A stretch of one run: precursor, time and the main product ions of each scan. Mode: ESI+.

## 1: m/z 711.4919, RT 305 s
M (5–20 %): m/z 88.116 / 88.111
S (20–50 %): m/z 89.118 / 698.516 / 638.447
VS (> 50 %): m/z 59.064

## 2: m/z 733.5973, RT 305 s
S (20–50 %): m/z 184.073 / 733.592
VS (> 50 %): m/z 675.541

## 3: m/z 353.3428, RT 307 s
S (20–50 %): m/z 100.115 / 270.106 / 156.088 / 59.066 / 84.084 / 210.085 / 156.107 / 210.048 / 336.149 / 311.143 / 285.286
VS (> 50 %): m/z 270.183 / 270.143 / 127.088 / 293.049 / 184.071 / 252.142 / 69.070

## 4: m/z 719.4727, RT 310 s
W (≤ 5 %): m/z 616.416 / 125.001
M (5–20 %): m/z 496.288 / 502.495 / 99.092 / 599.432
VS (> 50 %): m/z 702.442 / 219.175 / 719.476 / 184.073

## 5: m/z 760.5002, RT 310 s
M (5–20 %): m/z 760.502 / 701.556
S (20–50 %): m/z 184.073
VS (> 50 %): m/z 702.564

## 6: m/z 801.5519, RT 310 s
W (≤ 5 %): m/z 618.462 / 445.225 / 742.487
M (5–20 %): m/z 444.227 / 184.074 / 784.545 / 723.523 / 742.447 / 771.498 / 702.570 / 770.522
S (20–50 %): m/z 219.171
VS (> 50 %): m/z 739.514 / 503.292

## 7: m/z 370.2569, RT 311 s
W (≤ 5 %): m/z 355.248
M (5–20 %): m/z 118.915 / 262.249
S (20–50 %): m/z 162.950 / 361.256
VS (> 50 %): m/z 370.253

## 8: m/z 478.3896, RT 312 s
W (≤ 5 %): m/z 418.162
M (5–20 %): m/z 336.190 / 149.022
S (20–50 %): m/z 88.076 / 371.099
VS (> 50 %): m/z 478.383 / 88.114

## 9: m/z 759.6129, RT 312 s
S (20–50 %): m/z 184.073
VS (> 50 %): m/z 701.559

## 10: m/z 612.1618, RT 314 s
W (≤ 5 %): m/z 265.017
M (5–20 %): m/z 207.032 / 266.996 / 299.064 / 373.077
S (20–50 %): m/z 223.063
VS (> 50 %): m/z 281.052 / 355.069 / 612.166 / 297.082

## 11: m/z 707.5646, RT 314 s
W (≤ 5 %): m/z 494.484 / 524.485
M (5–20 %): m/z 524.503
S (20–50 %): m/z 648.489
VS (> 50 %): m/z 707.564

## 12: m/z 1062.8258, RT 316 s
W (≤ 5 %): m/z 724.566 / 540.473 / 725.547 / 724.549
M (5–20 %): m/z 184.073 / 664.476 / 712.560
VS (> 50 %): m/z 1062.823 / 701.555 / 723.538

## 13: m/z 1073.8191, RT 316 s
M (5–20 %): m/z 664.467
VS (> 50 %): m/z 723.540 / 1073.815

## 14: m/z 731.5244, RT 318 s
M (5–20 %): m/z 680.442 / 664.463 / 701.988 / 472.782
S (20–50 %): m/z 184.073 / 723.542
VS (> 50 %): m/z 111.092

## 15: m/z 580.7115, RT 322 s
W (≤ 5 %): m/z 563.491
M (5–20 %): m/z 580.705 / 451.208 / 88.112 / 507.269 / 563.332 / 527.495 / 430.369
S (20–50 %): m/z 413.307 / 563.436 / 545.492 / 165.090
VS (> 50 %): m/z 431.390

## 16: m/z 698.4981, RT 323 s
W (≤ 5 %): m/z 519.373 / 533.381 / 638.176 / 413.327
M (5–20 %): m/z 119.085
S (20–50 %): m/z 653.447
VS (> 50 %): m/z 698.500

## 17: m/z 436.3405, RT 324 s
W (≤ 5 %): m/z 167.027
M (5–20 %): m/z 391.264 / 84.082
S (20–50 %): m/z 279.164 / 353.220 / 167.038
VS (> 50 %): m/z 391.285 / 149.023

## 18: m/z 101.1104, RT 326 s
W (≤ 5 %): m/z 54.044
M (5–20 %): m/z 55.057
S (20–50 %): m/z 56.061 / 84.090 / 59.064
VS (> 50 %): m/z 101.111

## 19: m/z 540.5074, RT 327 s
W (≤ 5 %): m/z 316.895 / 177.111 / 100.115
M (5–20 %): m/z 264.277
S (20–50 %): m/z 59.063
VS (> 50 %): m/z 540.507

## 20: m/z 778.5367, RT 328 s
W (≤ 5 %): m/z 355.072 / 505.108 / 357.068 / 431.093 / 371.100 / 719.459 / 372.097 / 616.180 / 743.209 / 595.457 / 356.067 / 447.117 / 743.183 / 341.018 / 430.087
M (5–20 %): m/z 184.074 / 373.098
VS (> 50 %): m/z 778.532

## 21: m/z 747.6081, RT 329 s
W (≤ 5 %): m/z 729.593 / 741.555
S (20–50 %): m/z 689.560 / 184.074
VS (> 50 %): m/z 747.602

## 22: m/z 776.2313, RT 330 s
W (≤ 5 %): m/z 616.176 / 725.166 / 593.438
M (5–20 %): m/z 741.201 / 617.186 / 503.110 / 341.018 / 429.088 / 297.085 / 281.048 / 223.062 / 593.462 / 519.139 / 266.994
S (20–50 %): m/z 371.099 / 355.072 / 445.120
VS (> 50 %): m/z 776.233

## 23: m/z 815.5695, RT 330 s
W (≤ 5 %): m/z 742.464 / 599.513 / 609.278 / 742.475 / 184.076 / 313.271
M (5–20 %): m/z 233.190 / 798.541 / 626.525 / 757.551 / 757.522
S (20–50 %): m/z 219.174
VS (> 50 %): m/z 815.560

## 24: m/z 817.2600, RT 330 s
W (≤ 5 %): m/z 632.323 / 787.019 / 796.507 / 179.105 / 730.555 / 184.068 / 800.527 / 786.020 / 104.106 / 800.553 / 171.112 / 582.333
M (5–20 %): m/z 219.173 / 59.065 / 730.515 / 800.504
VS (> 50 %): m/z 817.258

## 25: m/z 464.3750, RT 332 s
W (≤ 5 %): m/z 431.116
M (5–20 %): m/z 315.005 / 433.258 / 429.356 / 417.325 / 223.061 / 141.162 / 343.033 / 171.136 / 447.329 / 149.021 / 165.047
S (20–50 %): m/z 447.350 / 343.015
VS (> 50 %): m/z 447.382 / 464.379 / 74.099 / 429.378

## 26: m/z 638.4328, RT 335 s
W (≤ 5 %): m/z 551.328 / 335.178 / 453.123 / 88.076 / 271.206 / 279.117 / 439.206
M (5–20 %): m/z 509.188 / 565.244
S (20–50 %): m/z 621.315 / 88.113
VS (> 50 %): m/z 638.428

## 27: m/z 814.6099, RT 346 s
M (5–20 %): m/z 814.610 / 184.073
VS (> 50 %): m/z 756.553

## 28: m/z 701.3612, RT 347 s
M (5–20 %): m/z 184.064
VS (> 50 %): m/z 184.073

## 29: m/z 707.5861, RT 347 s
W (≤ 5 %): m/z 187.081 / 689.581 / 704.571 / 188.082
M (5–20 %): m/z 184.073 / 186.078 / 185.076
VS (> 50 %): m/z 707.587

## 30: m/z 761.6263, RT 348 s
M (5–20 %): m/z 761.629
S (20–50 %): m/z 184.074
VS (> 50 %): m/z 703.577

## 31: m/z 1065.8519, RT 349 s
W (≤ 5 %): m/z 542.494
M (5–20 %): m/z 184.073 / 666.486
S (20–50 %): m/z 1065.844
VS (> 50 %): m/z 703.575 / 725.556

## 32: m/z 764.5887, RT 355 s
M (5–20 %): m/z 184.074 / 579.533 / 337.275
S (20–50 %): m/z 706.538
VS (> 50 %): m/z 623.504

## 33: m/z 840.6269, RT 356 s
M (5–20 %): m/z 184.074 / 653.553
VS (> 50 %): m/z 782.569

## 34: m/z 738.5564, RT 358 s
W (≤ 5 %): m/z 184.074
M (5–20 %): m/z 692.498 / 568.507 / 542.492 / 313.278 / 666.498
S (20–50 %): m/z 725.563
VS (> 50 %): m/z 597.491

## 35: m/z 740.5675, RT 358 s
W (≤ 5 %): m/z 681.509 / 692.495 / 729.599 / 557.511
M (5–20 %): m/z 184.074
S (20–50 %): m/z 599.503
VS (> 50 %): m/z 740.559

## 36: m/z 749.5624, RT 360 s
W (≤ 5 %): m/z 732.551 / 546.534 / 476.307 / 184.077 / 386.292 / 184.066 / 732.568 / 709.463 / 706.622 / 608.468
M (5–20 %): m/z 608.509 / 639.335 / 720.013 / 529.518
VS (> 50 %): m/z 749.571

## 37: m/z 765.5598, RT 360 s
W (≤ 5 %): m/z 707.544 / 185.078 / 623.508 / 580.539
M (5–20 %): m/z 184.073
S (20–50 %): m/z 624.509
VS (> 50 %): m/z 765.557

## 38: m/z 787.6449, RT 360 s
W (≤ 5 %): m/z 659.436 / 668.491 / 546.534
M (5–20 %): m/z 727.581 / 646.481 / 728.468
S (20–50 %): m/z 184.074
VS (> 50 %): m/z 729.594

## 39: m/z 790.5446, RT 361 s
M (5–20 %): m/z 184.074
VS (> 50 %): m/z 732.557

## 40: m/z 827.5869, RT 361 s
W (≤ 5 %): m/z 769.556 / 768.550 / 342.296 / 551.329 / 550.339 / 769.461 / 768.516 / 810.528 / 341.300 / 219.173 / 644.547 / 628.521
M (5–20 %): m/z 628.547 / 184.074 / 810.564
S (20–50 %): m/z 627.533
VS (> 50 %): m/z 827.575

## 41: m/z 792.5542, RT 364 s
W (≤ 5 %): m/z 609.483 / 733.464 / 756.546 / 775.563 / 754.516
M (5–20 %): m/z 184.074 / 733.560 / 755.543
S (20–50 %): m/z 734.567
VS (> 50 %): m/z 792.564 / 603.538

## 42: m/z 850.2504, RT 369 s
W (≤ 5 %): m/z 265.015 / 503.099 / 207.036 / 184.070
M (5–20 %): m/z 445.113 / 341.021 / 297.083 / 445.133 / 415.041 / 266.995 / 223.063 / 665.566
S (20–50 %): m/z 815.210 / 429.086 / 281.049
VS (> 50 %): m/z 850.256 / 355.072 / 371.102

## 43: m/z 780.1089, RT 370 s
M (5–20 %): m/z 597.486 / 185.076 / 575.500
S (20–50 %): m/z 184.074 / 721.479
VS (> 50 %): m/z 759.572 / 758.570 / 760.579

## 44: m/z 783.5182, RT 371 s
M (5–20 %): m/z 781.069 / 125.000
S (20–50 %): m/z 185.076
VS (> 50 %): m/z 184.073

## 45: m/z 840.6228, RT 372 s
M (5–20 %): m/z 840.617 / 184.073
VS (> 50 %): m/z 782.571

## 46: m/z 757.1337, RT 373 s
W (≤ 5 %): m/z 186.081 / 754.581
M (5–20 %): m/z 732.555 / 185.077 / 502.322
VS (> 50 %): m/z 184.073

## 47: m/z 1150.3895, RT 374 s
M (5–20 %): m/z 784.580 / 781.554 / 780.549
S (20–50 %): m/z 760.579 / 184.074
VS (> 50 %): m/z 758.570 / 759.572 / 782.566 / 783.574

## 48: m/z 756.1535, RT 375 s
M (5–20 %): m/z 185.079
S (20–50 %): m/z 753.568
VS (> 50 %): m/z 184.073

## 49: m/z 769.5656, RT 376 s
M (5–20 %): m/z 758.568 / 579.535 / 752.551 / 184.073
VS (> 50 %): m/z 580.538

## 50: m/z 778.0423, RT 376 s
W (≤ 5 %): m/z 503.337 / 649.935 / 649.916 / 737.454 / 184.072 / 479.340 / 576.516 / 490.300 / 478.277 / 758.589 / 737.432 / 641.257 / 770.511 / 759.549
M (5–20 %): m/z 478.330 / 502.328 / 575.508
VS (> 50 %): m/z 778.046

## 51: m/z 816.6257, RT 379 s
M (5–20 %): m/z 184.074
VS (> 50 %): m/z 758.570

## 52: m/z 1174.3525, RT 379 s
M (5–20 %): m/z 784.556 / 785.604 / 746.573 / 807.571 / 184.075 / 808.613 / 623.510 / 759.591 / 785.585 / 781.587 / 759.563
S (20–50 %): m/z 784.589 / 758.561 / 780.548 / 782.584 / 808.579
VS (> 50 %): m/z 806.569 / 1174.347

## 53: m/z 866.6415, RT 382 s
M (5–20 %): m/z 184.073
S (20–50 %): m/z 866.635
VS (> 50 %): m/z 808.584

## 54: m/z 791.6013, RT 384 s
M (5–20 %): m/z 605.552 / 185.076
S (20–50 %): m/z 650.523
VS (> 50 %): m/z 606.554 / 184.073

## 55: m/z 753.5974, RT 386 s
M (5–20 %): m/z 570.523
S (20–50 %): m/z 694.515
VS (> 50 %): m/z 753.589

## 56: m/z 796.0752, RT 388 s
W (≤ 5 %): m/z 185.076
M (5–20 %): m/z 766.575 / 796.071 / 579.538 / 747.495 / 624.509 / 748.502 / 623.510
VS (> 50 %): m/z 184.074 / 784.587 / 785.590

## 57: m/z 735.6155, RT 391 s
W (≤ 5 %): m/z 733.222 / 125.000
S (20–50 %): m/z 185.076
VS (> 50 %): m/z 184.073

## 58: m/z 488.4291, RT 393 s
M (5–20 %): m/z 165.089
S (20–50 %): m/z 488.435
VS (> 50 %): m/z 430.380

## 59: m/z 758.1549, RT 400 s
VS (> 50 %): m/z 184.073

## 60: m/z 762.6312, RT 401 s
M (5–20 %): m/z 760.155 / 125.000
S (20–50 %): m/z 185.076 / 186.078
VS (> 50 %): m/z 184.073

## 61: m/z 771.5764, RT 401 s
M (5–20 %): m/z 185.076 / 723.496 / 599.498
VS (> 50 %): m/z 184.073 / 760.583

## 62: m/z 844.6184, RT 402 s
W (≤ 5 %): m/z 835.598 / 836.612
M (5–20 %): m/z 760.584
S (20–50 %): m/z 786.600 / 184.074
VS (> 50 %): m/z 844.622 / 761.587

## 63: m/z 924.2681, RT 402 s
W (≤ 5 %): m/z 266.998 / 577.129 / 281.066 / 221.090 / 836.605 / 519.137 / 503.102 / 223.063
M (5–20 %): m/z 445.120 / 341.021 / 889.210 / 889.251 / 297.085 / 281.053
S (20–50 %): m/z 355.068 / 371.100 / 429.088
VS (> 50 %): m/z 924.273

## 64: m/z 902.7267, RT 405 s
W (≤ 5 %): m/z 504.349 / 534.289
M (5–20 %): m/z 858.582 / 820.586 / 786.596 / 651.534 / 560.296 / 844.648 / 858.550 / 816.529 / 782.588
S (20–50 %): m/z 184.074
VS (> 50 %): m/z 760.582 / 787.601 / 902.731 / 842.567

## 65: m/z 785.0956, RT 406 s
W (≤ 5 %): m/z 783.577
M (5–20 %): m/z 185.077 / 761.591
VS (> 50 %): m/z 184.074

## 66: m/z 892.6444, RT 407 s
M (5–20 %): m/z 832.563 / 184.072 / 651.521 / 526.323 / 627.523 / 652.552 / 608.313 / 810.597 / 832.606 / 652.531
S (20–50 %): m/z 793.567
VS (> 50 %): m/z 834.601

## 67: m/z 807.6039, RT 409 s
M (5–20 %): m/z 788.605
S (20–50 %): m/z 184.074
VS (> 50 %): m/z 786.601 / 787.605

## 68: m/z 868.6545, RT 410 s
M (5–20 %): m/z 868.655 / 184.074
VS (> 50 %): m/z 810.601

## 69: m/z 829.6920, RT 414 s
W (≤ 5 %): m/z 770.500
M (5–20 %): m/z 811.661 / 465.345
S (20–50 %): m/z 771.616
VS (> 50 %): m/z 184.074

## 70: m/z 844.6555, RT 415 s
M (5–20 %): m/z 184.073
S (20–50 %): m/z 844.650
VS (> 50 %): m/z 786.599

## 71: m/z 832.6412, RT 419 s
M (5–20 %): m/z 184.074
S (20–50 %): m/z 773.510 / 649.518
VS (> 50 %): m/z 774.602

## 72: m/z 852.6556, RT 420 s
M (5–20 %): m/z 184.072 / 793.503
VS (> 50 %): m/z 794.604 / 852.652

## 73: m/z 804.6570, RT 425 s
M (5–20 %): m/z 804.654 / 184.074 / 745.482 / 621.489
VS (> 50 %): m/z 746.607

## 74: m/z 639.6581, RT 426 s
M (5–20 %): m/z 516.517 / 282.280
S (20–50 %): m/z 552.537 / 264.269 / 88.113
VS (> 50 %): m/z 534.525

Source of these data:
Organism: Homo sapiens
Method: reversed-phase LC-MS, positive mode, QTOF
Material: plasma
Clinical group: scleroderma with PAH
Treatment: rest
Study: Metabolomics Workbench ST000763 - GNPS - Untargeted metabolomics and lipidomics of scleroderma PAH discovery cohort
